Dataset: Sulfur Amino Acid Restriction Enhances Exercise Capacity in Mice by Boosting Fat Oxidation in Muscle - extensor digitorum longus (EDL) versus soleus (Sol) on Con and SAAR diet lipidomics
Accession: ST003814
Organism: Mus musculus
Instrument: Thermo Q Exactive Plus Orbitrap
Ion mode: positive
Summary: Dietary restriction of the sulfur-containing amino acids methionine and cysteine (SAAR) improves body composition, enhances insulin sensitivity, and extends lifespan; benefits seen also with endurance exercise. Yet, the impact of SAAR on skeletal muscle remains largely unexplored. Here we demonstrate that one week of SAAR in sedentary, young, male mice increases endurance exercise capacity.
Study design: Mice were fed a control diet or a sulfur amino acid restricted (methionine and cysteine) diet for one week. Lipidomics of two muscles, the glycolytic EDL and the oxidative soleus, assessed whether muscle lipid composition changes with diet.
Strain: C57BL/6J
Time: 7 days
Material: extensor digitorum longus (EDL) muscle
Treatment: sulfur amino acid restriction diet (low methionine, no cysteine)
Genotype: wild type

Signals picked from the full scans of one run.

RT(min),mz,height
20.04,804.719,2.9e5
20.04,531.419,2.9e5
20.04,336.326,2.1e5
20.06,763.671,9.0e5
20.06,546.364,2.1e5
20.06,865.755,2.0e5
20.11,972.858,1.3e6
20.11,566.623,1.0e6
20.11,902.672,6.3e5
20.11,942.826,6.0e5
20.11,549.597,5.5e5
20.11,921.613,5.0e5
20.11,801.763,2.3e5
20.13,965.828,1.3e6
20.13,899.938,9.5e5
20.13,974.817,8.3e5
20.13,883.774,8.0e5
20.13,819.873,2.8e5
20.16,767.677,2.7e5
20.16,844.741,2.3e5
20.18,996.896,7.9e5
20.18,790.873,3.8e5
20.18,748.789,3.6e5
20.18,902.664,3.2e5
20.18,781.760,2.9e5
20.18,957.828,2.3e5
20.18,599.503,2.0e5
20.20,954.849,6.0e5
20.20,866.817,4.9e5
20.20,829.726,4.6e5
20.20,896.829,4.2e5
20.20,931.772,2.5e5
20.20,520.348,2.1e5
20.23,892.815,3.6e5
20.23,832.775,2.5e5
20.23,700.623,2.2e5
20.23,562.358,1.9e5
20.25,855.740,1.7e6
20.25,892.833,1.6e6
20.25,922.844,1.1e6
20.25,851.577,6.9e5
20.25,702.649,5.4e5
20.25,849.986,4.7e5
20.25,964.852,4.5e5
20.25,938.818,4.2e5
20.25,833.758,4.0e5
20.25,504.317,2.1e5
20.27,984.877,9.8e5
20.27,714.619,4.8e5
20.27,763.810,2.4e5
20.27,692.016,2.0e5
20.27,757.700,2.0e5
20.30,990.868,3.7e5
20.30,861.779,2.8e5
20.30,858.790,2.2e5
20.30,464.322,2.2e5
20.32,948.859,1.7e6
20.32,941.828,1.4e6
20.32,877.628,9.1e5
20.32,976.888,6.9e5
20.32,986.874,3.3e5
20.34,881.756,1.7e6
20.34,859.775,3.6e5
20.34,897.730,3.5e5
20.34,339.289,2.4e5
20.37,742.670,1.2e6
20.37,976.832,9.1e5
20.37,875.967,8.0e5
20.39,918.830,4.7e5
20.41,690.618,1.2e6
20.41,974.874,9.6e5
20.41,967.843,9.3e5
20.41,758.569,6.8e5
20.41,782.571,6.0e5
20.41,901.944,5.9e5
20.41,887.792,2.3e5
20.41,538.359,2.2e5
20.41,606.654,2.0e5
20.41,772.693,2.0e5
20.41,804.720,1.9e5
20.44,943.843,8.6e5
20.44,904.686,5.1e5
20.44,981.859,2.6e5
20.46,563.612,4.4e5
20.46,880.777,3.7e5
20.46,959.848,3.5e5
20.46,763.810,2.4e5
20.48,601.519,4.5e5
20.48,605.552,4.4e5
20.48,885.791,4.0e5
20.48,923.747,2.8e5
20.48,806.759,2.1e5
20.51,580.639,7.1e5
20.51,998.912,6.5e5
20.51,906.792,5.1e5
20.51,808.774,3.3e5
20.51,901.965,3.0e5
20.53,882.791,9.9e5
20.53,978.848,7.6e5
20.53,762.806,3.7e5
